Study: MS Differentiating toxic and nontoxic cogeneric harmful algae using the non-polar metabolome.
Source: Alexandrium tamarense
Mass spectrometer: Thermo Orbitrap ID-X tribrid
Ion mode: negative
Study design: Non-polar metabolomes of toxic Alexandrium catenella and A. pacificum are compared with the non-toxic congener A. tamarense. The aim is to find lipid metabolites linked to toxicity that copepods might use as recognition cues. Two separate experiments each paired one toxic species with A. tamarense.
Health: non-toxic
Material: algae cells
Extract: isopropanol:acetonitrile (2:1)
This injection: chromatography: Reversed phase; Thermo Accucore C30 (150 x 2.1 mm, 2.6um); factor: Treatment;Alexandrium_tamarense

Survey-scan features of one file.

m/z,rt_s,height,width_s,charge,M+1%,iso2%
229.091,54,1.5e5,8,-,-,-
255.114,54,1.5e5,4,-,-,-
169.087,54,1.5e5,10,-,-,-
495.201,54,1.5e5,4,-,-,-
713.310,54,1.5e5,7,-,-,-
271.109,54,1.4e5,5,-,-,-
761.295,54,1.4e5,5,-,-,-
449.195,54,1.3e5,7,-,-,-
225.113,54,1.3e5,9,-,-,-
695.344,54,1.3e5,10,-,-,-
789.334,54,1.2e5,11,-,-,-
421.164,54,3.2e5,8,-,-,-
283.119,54,2.9e5,9,-,-,-
355.139,54,2.7e5,10,-,-,-
243.124,54,2.6e5,6,-,-,-
464.119,54,2.3e5,7,-,-,-
433.145,54,2.2e5,7,-,-,-
443.185,54,2.1e5,9,-,-,-
491.162,54,2.0e5,9,-,-,-
633.368,54,2.0e5,9,-,-,-
716.329,54,1.9e5,4,-,-,-
473.195,54,1.8e5,10,-,-,-
241.759,54,1.7e5,3,-,-,-
423.135,54,1.7e5,8,-,-,-
349.165,54,1.7e5,9,-,-,-
434.159,54,1.7e5,6,-,-,-
1525.006,54,1.6e5,7,-,-,-
543.207,54,1.6e5,7,-,-,-
325.202,54,1.6e5,8,-,-,-
435.203,54,1.5e5,8,-,-,-
409.187,54,1.4e5,9,-,-,-
203.799,54,1.3e5,5,-,-,-
447.135,54,1.2e5,6,-,-,-
479.229,54,1.2e5,8,-,-,-
391.176,54,1.2e5,7,-,-,-
311.104,54,1.1e5,7,-,-,-
693.328,54,1.1e5,10,-,-,-
307.155,54,1.1e5,8,-,-,-
741.349,55,4.5e5,11,1,47,23
207.837,55,4.3e5,9,-,-,-
677.333,55,2.9e5,12,-,-,-
323.186,55,2.0e5,8,-,-,-
255.124,55,2.0e5,9,-,-,-
237.114,55,2.0e5,10,-,-,-
273.125,55,2.0e5,6,-,-,-
393.155,55,1.9e5,10,-,-,-
745.300,55,1.9e5,8,-,-,-
383.171,55,1.9e5,9,-,-,-
243.756,55,1.9e5,7,-,-,-
299.150,55,1.7e5,9,-,-,-
331.155,55,1.7e5,8,-,-,-
663.354,55,1.6e5,10,-,-,-
699.331,55,1.6e5,6,-,-,-
251.129,55,1.6e5,12,-,-,-
771.360,55,1.5e5,8,-,-,-
461.151,55,1.5e5,10,-,-,-
465.214,55,1.4e5,10,-,-,-
793.321,55,1.4e5,6,-,-,-
253.145,55,1.3e5,6,-,-,-
453.214,55,1.3e5,4,-,-,-
361.178,55,1.2e5,9,-,-,-
246.960,55,1.1e5,8,-,-,-
507.201,55,1.1e5,3,-,-,-
519.201,55,1.1e5,7,-,-,-
725.354,55,5.8e5,14,1,50,-
1522.999,55,3.7e5,8,-,-,-
439.174,55,2.3e5,7,-,-,-
293.140,55,2.3e5,9,-,-,-
386.103,55,2.1e5,7,-,-,-
287.104,55,1.8e5,7,-,-,-
442.183,55,1.6e5,9,-,-,-
773.375,55,1.5e5,4,-,-,-
419.208,55,1.4e5,13,-,-,-
307.122,55,1.2e5,3,-,-,-
1018.510,55,1.0e5,7,-,-,-
163.840,56,3.3e5,12,-,-,-
398.182,56,1.5e5,7,-,-,-
321.171,56,1.4e5,12,-,-,-
221.118,56,1.4e5,9,-,-,-
275.129,56,1.3e5,5,-,-,-
569.260,56,1.3e5,6,-,-,-
451.198,56,1.3e5,5,-,-,-
1080.750,56,1.2e5,14,-,-,-
477.214,56,1.1e5,3,-,-,-
233.119,56,1.0e5,3,-,-,-
227.129,56,9.8e4,3,-,-,-
417.192,56,9.8e4,5,-,-,-
399.166,56,6.5e5,7,-,-,-
431.171,56,3.0e5,8,-,-,-
415.161,56,2.6e5,7,-,-,-
735.345,56,2.3e5,8,1,40,-
223.098,56,2.2e5,9,-,-,-
263.129,56,2.1e5,17,-,-,-
255.823,56,2.1e5,9,-,-,-
367.176,56,2.0e5,12,-,-,-
751.339,56,1.9e5,7,-,-,-
441.177,56,1.8e5,6,-,-,-
733.329,56,1.8e5,10,-,-,-
740.337,56,1.6e5,11,-,-,-
295.155,56,1.6e5,7,-,-,-
